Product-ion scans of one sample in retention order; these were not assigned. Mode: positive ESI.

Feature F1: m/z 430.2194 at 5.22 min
430.219:100 116.067:23 327.156:17 329.170:9 370.197:4 328.162:3 151.074:2 107.044:2 330.171:2 412.204:2 281.116:1 371.204:1 296.137:1

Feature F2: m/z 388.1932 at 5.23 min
111.039:100 107.049:86 141.014:30 95.004:26 121.039:22 123.053:20 113.015:19 109.060:16 129.061:15 153.091:15 133.077:14 311.162:14 117.059:13 103.035:12 291.132:11 326.227:11 194.084:10 276.119:10 249.106:10 95.974:10 101.019:9 289.012:9 163.079:9 344.990:9 97.029:9 137.061:9 295.121:9 369.159:8

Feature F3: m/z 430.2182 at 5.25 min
430.218:100 116.069:22 327.153:15 329.171:7 370.191:4 328.160:3 107.048:2 296.137:2 371.197:2 151.074:2 412.217:1 415.236:1 312.143:1 357.190:1 330.169:1 117.076:1 295.135:1 281.105:1

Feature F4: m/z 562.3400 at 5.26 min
562.343:100 517.279:40 518.286:11 103.034:10 503.304:5 471.277:4 133.087:3 279.138:3 323.167:3 353.202:2 473.235:2 520.287:2 472.283:2 383.252:2 298.182:2

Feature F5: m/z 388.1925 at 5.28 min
111.042:100 107.050:86 95.006:72 91.045:42 154.083:32 371.204:30 328.193:28 115.087:26 266.842:26 301.993:26 163.084:25 324.757:23 309.056:23 290.016:22 335.142:22 153.092:19 294.133:18 381.265:17 138.070:15 251.069:14 260.277:13 251.142:11 371.841:11 347.218:6 293.084:5 275.058:4

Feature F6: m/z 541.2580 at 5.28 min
539.264:100 541.261:51 539.101:9 481.264:5

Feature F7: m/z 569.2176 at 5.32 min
569.218:100 568.967:1 568.666:1

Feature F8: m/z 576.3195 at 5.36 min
576.319:100 531.260:16 103.033:16 485.251:7 532.257:6 367.190:6 427.246:5 279.140:3 323.166:3 455.247:3 385.205:2 486.275:2 429.227:2 297.162:2 341.185:2 517.230:2 104.035:2 548.903:1 392.093:1 256.933:1 541.155:1 99.040:1 346.028:1 481.274:1 430.929:1 453.813:1 147.056:1 292.048:1

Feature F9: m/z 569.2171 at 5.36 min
569.221:100 549.331:2 566.201:1 566.350:1 511.231:1 346.004:1 491.281:1 525.214:1 541.304:1 332.088:1

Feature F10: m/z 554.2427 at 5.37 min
554.244:100 437.231:31 495.239:24 438.232:9 378.104:5 103.036:4 496.252:3 360.086:3 552.109:2 534.273:2 368.044:2

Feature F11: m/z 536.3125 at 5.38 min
103.036:100 517.284:99 518.286:36 534.307:27 133.083:12 534.121:11 323.166:7 342.072:7 471.277:6 279.140:6 367.192:6 411.219:6 327.199:6 104.038:6 519.291:5 499.271:5 343.065:4 315.062:4 472.280:4 345.068:4

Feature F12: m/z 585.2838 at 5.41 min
585.285:100 584.816:1 585.767:1

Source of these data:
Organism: Homo sapiens
Instrument: micrOTOF-Q II
Preparation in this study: Venous blood extracted with acetonitrile-methanol (1:1); reverse phase C18 LC, electrospray positive mode on a micrOTOF-Q II.
Run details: method: reverse phase C18, ESI positive, micrOTOF-Q II; extract: acetonitrile-methanol (1:1); material: blood; clinical group: COVID-19 (SARS-CoV-2), hospitalized
Data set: Randomized clinical trial for the treatment of moderate to severe cases of the disease caused by the new coronavirus-2019 with chloroquine and placebo versus chloroquine and colchicine
Keywords: SARS-CoV-2, Covid-19, chloroquine, colchicine, CoronaMassKB
